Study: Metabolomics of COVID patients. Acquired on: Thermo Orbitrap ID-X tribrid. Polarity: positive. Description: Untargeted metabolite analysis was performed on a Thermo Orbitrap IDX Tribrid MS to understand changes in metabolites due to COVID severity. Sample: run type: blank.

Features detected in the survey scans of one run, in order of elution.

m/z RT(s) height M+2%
90.9480 356 6.9e5 -
181.9873 356 6.8e5 -
119.0857 356 6.4e5 -
102.9705 357 6.7e5 -
72.9374 358 3.7e5 -
74.0967 359 3.4e5 -
141.0027 359 3.2e5 -
165.9810 359 2.1e5 -
163.9726 359 1.9e5 -
106.9640 360 1.6e6 -
104.9483 360 1.0e6 -
103.9558 360 6.0e5 -
132.9585 361 2.3e6 -
164.9801 361 8.1e5 -
134.9966 361 4.3e5 -
152.9693 361 1.1e6 -
72.9374 361 3.9e5 -
76.9534 362 3.0e5 -
163.9729 362 1.6e5 -
106.9640 362 1.7e6 -
104.9484 363 1.1e6 -
102.9479 363 5.7e5 -
148.9758 363 1.7e5 -
70.9807 363 5.0e5 -
108.9594 363 5.8e5 -
213.9593 363 4.3e5 -
134.9966 363 3.9e5 -
141.0027 363 3.3e5 -
117.9714 364 9.6e5 -
132.9584 365 2.2e6 -
131.9615 365 9.3e5 -
88.0760 365 3.5e5 -
79.0215 365 3.7e5 -
74.0967 365 3.7e5 -
76.9534 365 3.1e5 -
163.9815 365 1.9e5 -
152.9693 366 1.0e6 -
102.9705 366 6.1e5 -
106.9640 366 1.7e6 -
148.9758 366 1.8e5 -
102.9479 367 5.2e5 -
164.9773 367 4.8e5 -
134.9966 368 4.5e5 -
120.9795 368 1.1e6 -
104.9484 368 1.1e6 -
117.9714 368 9.7e5 2
108.9594 368 5.9e5 -
118.9640 369 6.2e5 -
72.9374 369 3.9e5 -
171.1494 370 9.3e5 -
152.9693 370 1.0e6 -
70.9807 370 5.3e5 -
79.0215 370 3.6e5 -
163.9807 371 3.1e5 -
133.9663 371 1.4e6 -
101.0086 371 8.9e5 -
74.0967 371 3.8e5 -
132.9585 371 2.2e6 -
134.9966 371 4.1e5 -
104.9636 372 3.4e6 -
70.9807 372 5.7e5 -
159.0133 372 1.1e6 -
116.9483 372 1.1e6 -
149.9611 373 3.0e6 -
136.9543 373 2.1e6 -
141.0027 373 3.3e5 -
132.9585 373 2.1e6 -
104.9484 373 1.1e6 -
148.9759 373 1.8e5 -
205.0861 373 1.6e5 -
116.9484 373 1.0e6 -
101.0087 374 8.7e5 -
134.9966 374 4.2e5 -
70.9807 375 5.4e5 -
117.9714 376 9.8e5 -
141.0028 376 3.1e5 -
161.9816 377 1.3e6 -
205.0862 377 1.8e5 -
132.9585 377 2.3e6 -
106.9640 377 1.6e6 -
117.9714 377 1.0e6 -
101.0087 377 9.9e5 -
70.9807 377 4.9e5 -
163.9727 377 1.8e5 -
79.0215 377 3.3e5 -
163.9737 377 1.5e5 -
166.9850 378 1.7e6 -
127.0347 378 5.3e5 -
149.9612 379 3.0e6 -
136.9543 379 2.1e6 -
106.9438 379 4.1e5 -
104.9636 379 3.4e6 -
106.9640 379 1.6e6 -
107.9718 379 3.6e5 -
141.0027 379 3.4e5 -
253.0685 379 1.5e5 -
132.9585 379 2.2e6 -
101.0086 380 9.9e5 -
79.0215 380 3.3e5 -
134.9966 380 4.1e5 -
131.9616 381 9.5e5 -
181.9874 381 6.9e5 -
102.9479 381 5.2e5 -
74.0967 381 3.9e5 -
106.9640 381 1.8e6 -
120.9795 381 1.1e6 -
104.9484 381 1.1e6 -
88.9687 382 1.4e6 -
149.0235 382 1.3e6 -
79.0215 382 3.3e5 -
103.9558 382 6.5e5 -
122.9750 382 3.9e5 -
149.9611 383 2.9e6 -
104.9484 383 1.1e6 -
152.9693 383 1.0e6 -
163.9725 383 1.6e5 -
89.9613 383 8.0e5 -
102.9705 383 6.1e5 -
141.0027 384 3.0e5 -
132.9585 385 2.3e6 -
166.9851 385 1.8e6 -
74.0967 385 3.5e5 -
122.9750 385 3.9e5 -
163.9728 386 1.5e5 -
134.9966 386 4.1e5 -
136.9543 386 2.2e6 -
166.9851 387 1.6e6 -
148.9759 387 1.5e5 -
132.9585 387 2.2e6 -
152.9693 387 1.0e6 -
101.0086 387 9.7e5 -
141.0027 388 3.0e5 -
131.9615 388 9.5e5 -
70.9807 388 6.3e5 -
134.9966 388 4.2e5 -
104.9636 388 3.3e6 -
106.9640 388 1.7e6 -
132.9585 390 2.3e6 -
88.9687 390 1.4e6 -
101.0086 390 1.0e6 -
102.9479 390 5.8e5 -
141.0027 390 3.0e5 -
148.9758 391 1.5e5 -
104.9636 391 3.4e6 -
134.9966 391 5.5e5 -
132.9584 392 2.2e6 -
88.9687 392 1.4e6 -
152.9693 392 1.1e6 -
117.9714 392 9.6e5 -
103.9558 392 6.1e5 -
104.9636 392 3.4e6 -
205.0861 392 2.0e5 -
104.9483 392 1.1e6 -
104.9484 393 1.2e6 -
205.0861 393 1.8e5 -
101.0086 394 1.0e6 -
89.9613 394 7.1e5 -
103.9558 394 6.5e5 -
119.9870 394 4.2e5 -
74.0967 394 3.6e5 -
163.9809 394 2.0e5 -
106.9640 394 1.7e6 -
89.9613 395 7.4e5 -
134.9966 395 4.3e5 -
159.0133 395 9.3e5 -
108.9594 395 6.7e5 -
141.0027 395 3.4e5 -
148.9759 395 1.8e5 -
116.9484 396 1.1e6 -
101.0086 396 1.0e6 -
117.9714 396 9.1e5 -
106.9640 396 1.7e6 -
88.9687 396 1.4e6 -
133.9663 396 1.4e6 -
149.0235 396 1.3e6 -
104.9636 397 3.5e6 -
166.9850 397 1.8e6 -
134.9966 397 4.2e5 -
132.9585 398 2.2e6 -
141.0027 398 2.9e5 -
166.9851 400 1.7e6 -
104.9484 400 1.2e6 -
141.0028 400 2.8e5 -
104.9637 400 3.1e6 -
117.9714 400 9.0e5 -
70.9807 400 5.9e5 -
106.9438 400 4.5e5 -
162.9916 400 3.3e5 -
163.9727 400 1.6e5 -
119.0857 401 5.9e5 -
74.0967 401 3.5e5 -
76.9535 402 3.0e5 -
141.0027 402 2.4e5 -
163.9726 402 1.6e5 -
149.0234 402 1.3e6 -
134.9966 402 4.3e5 -
136.9543 403 2.2e6 -
117.9714 403 9.2e5 -
118.9640 404 6.7e5 -
149.9611 404 2.8e6 -
88.9687 404 1.5e6 -
169.1201 404 4.8e5 -
111.1170 404 2.7e5 -
106.9438 405 3.8e5 -
104.9636 405 3.3e6 -
116.9484 405 1.2e6 -
131.9615 405 1.0e6 -
108.9594 405 6.5e5 -
89.9613 406 7.5e5 -
122.9750 406 4.6e5 -
104.9484 407 1.2e6 -
104.9636 407 3.1e6 -
163.9727 407 1.7e5 -
132.9584 408 2.3e6 -
106.9640 408 1.6e6 -
101.0086 408 1.1e6 -
108.9594 409 7.0e5 -
90.9480 409 6.2e5 -
134.9966 409 4.7e5 -
79.0215 409 3.5e5 -
117.9714 410 9.5e5 -
119.9870 410 4.3e5 -
120.9594 411 2.5e5 -
89.9613 411 8.0e5 -
104.9484 412 1.2e6 -
152.9693 412 1.0e6 -
141.0027 412 2.7e5 -
87.9608 412 1.6e5 -
74.0967 412 3.7e5 -
106.9640 413 1.7e6 -
102.9479 413 5.3e5 -
104.9636 413 3.1e6 -
163.9729 413 1.5e5 -
152.9693 414 1.0e6 -
205.0861 414 1.9e5 -
171.0336 414 1.8e5 -
239.0892 414 1.5e5 -
122.9750 415 4.6e5 -
141.0026 415 2.7e5 -
148.9758 415 1.5e5 -
106.9640 416 1.7e6 -
88.9687 416 1.5e6 -
152.9693 416 1.1e6 -
117.9714 416 8.9e5 -
141.0027 416 3.2e5 -
106.9438 416 4.2e5 -
127.0347 417 6.3e5 -
122.9750 417 4.7e5 -
119.9870 417 4.1e5 -
88.9687 418 1.5e6 -
163.9727 418 1.7e5 -
148.9758 418 1.4e5 -
88.0759 418 3.3e5 -
101.0087 419 9.7e5 -
89.9613 419 7.0e5 -
106.9640 419 1.7e6 -
203.0593 420 2.7e5 -
218.0238 420 2.7e5 -
141.0027 420 2.6e5 -
166.9850 421 2.0e6 -
132.9585 421 2.3e6 -
88.9687 421 1.5e6 -
117.9714 421 9.3e5 -
134.9966 421 4.5e5 -
102.9479 422 5.3e5 -
89.9613 423 8.1e5 -
104.9636 423 3.4e6 -
88.9687 423 1.6e6 -
161.9815 423 1.4e6 -
101.0086 423 1.2e6 -
104.9484 423 1.2e6 -
70.9807 424 7.0e5 -
106.9438 424 4.3e5 -
104.9484 424 1.1e6 -
205.0861 425 2.0e5 -
168.9805 426 7.5e5 -
89.9613 426 6.9e5 -
74.0967 426 3.5e5 -
103.9558 426 6.4e5 -
122.9750 426 5.1e5 -
163.9727 426 1.8e5 -
148.9759 426 1.5e5 -
119.9870 427 4.3e5 -
134.9966 427 4.8e5 -
88.9687 428 1.5e6 -
149.9611 429 2.6e6 -
294.9201 429 4.4e5 -
141.0027 429 2.7e5 -
127.0347 429 6.7e5 -
108.9594 430 7.0e5 -
102.9479 430 4.8e5 -
79.0215 430 3.4e5 -
104.9636 431 3.3e6 -
106.9640 431 1.7e6 -
134.9966 431 4.7e5 -
152.9693 432 1.1e6 -
117.9714 432 9.4e5 -
102.9479 432 5.4e5 -
76.9534 432 2.7e5 -
163.9801 432 2.5e5 -
88.9687 432 1.5e6 -
116.9484 432 1.4e6 -
104.9484 432 1.2e6 -
106.9640 433 1.8e6 -
161.9815 433 1.3e6 -
163.9727 433 2.0e5 -
104.9636 433 3.4e6 -
117.9895 433 1.8e5 -
148.9759 433 1.4e5 -
141.0027 434 2.6e5 -
104.9483 435 1.3e6 -
108.9594 435 7.2e5 -
88.9687 435 1.5e6 -
79.0215 435 2.8e5 -
104.9636 436 3.2e6 -
134.9966 436 4.6e5 -
103.9557 437 6.1e5 -
119.9870 437 4.4e5 -
104.9636 437 3.3e6 -
106.9438 437 4.3e5 -
134.9966 437 4.5e5 -
159.0132 440 7.3e5 -
136.9543 440 2.4e6 -
134.9966 440 4.9e5 -
132.9584 441 2.4e6 -
88.9687 441 1.5e6 -
108.9594 441 6.8e5 -
74.0967 441 3.5e5 -
141.0027 441 2.6e5 -
106.9640 441 1.8e6 -
104.9484 442 9.9e5 -
118.9640 442 7.0e5 -
152.9693 442 1.1e6 -
163.9809 442 2.3e5 -
163.9727 442 1.6e5 -
117.9713 443 8.9e5 -
131.9615 443 1.0e6 -
101.0087 444 1.3e6 -
104.9483 444 1.1e6 -
141.0026 445 2.6e5 -
70.9807 445 7.2e5 -
122.9750 445 5.5e5 -
119.9869 445 4.5e5 -
123.0034 445 4.3e5 -
148.9758 445 1.4e5 -
133.9663 446 1.4e6 -
159.0133 446 7.3e5 -
166.9850 446 2.1e6 -
127.0347 446 7.0e5 -
141.0027 446 2.4e5 -
131.9506 446 3.5e6 -
122.9750 446 5.8e5 -
79.0215 446 3.2e5 -
104.9484 447 1.1e6 -
205.0861 447 1.8e5 -
106.9640 447 1.8e6 -
120.9594 448 3.0e5 -
104.9636 448 3.4e6 -
88.9687 448 1.7e6 -
149.0234 448 1.2e6 -
104.9484 448 1.2e6 -
117.9714 448 8.8e5 -
89.9613 448 8.2e5 -
163.9725 449 1.6e5 -
101.0086 450 1.3e6 -
108.9594 450 7.1e5 -
159.0133 450 6.6e5 -
163.9728 450 1.7e5 -
134.9966 452 5.1e5 -
152.9693 452 1.2e6 -
108.9594 452 7.0e5 -
119.9870 452 4.2e5 -
117.9714 454 8.7e5 -
163.9729 454 1.5e5 -
131.9507 454 3.3e6 -
106.9640 454 1.8e6 -
109.1014 454 7.8e5 -
127.0347 454 6.9e5 -
159.0133 454 7.4e5 -
132.9585 455 2.3e6 -
104.9484 456 1.1e6 -
88.9687 456 1.6e6 -
101.0086 456 1.3e6 -
70.9807 456 7.7e5 -
205.0861 457 1.9e5 -
101.0086 458 1.3e6 -
117.9714 458 1.0e6 -
122.9750 458 5.3e5 -
88.0760 458 3.2e5 -
149.9611 458 2.2e6 -
247.0477 458 9.7e5 36
247.0855 458 2.0e5 -
244.0395 458 9.1e5 -
276.0658 458 8.9e5 -
262.0501 458 4.0e5 -
81.0702 458 2.2e5 -
213.0974 458 1.8e5 -
229.0750 459 2.2e6 -
127.1119 459 7.2e5 -
67.0545 459 1.6e5 -
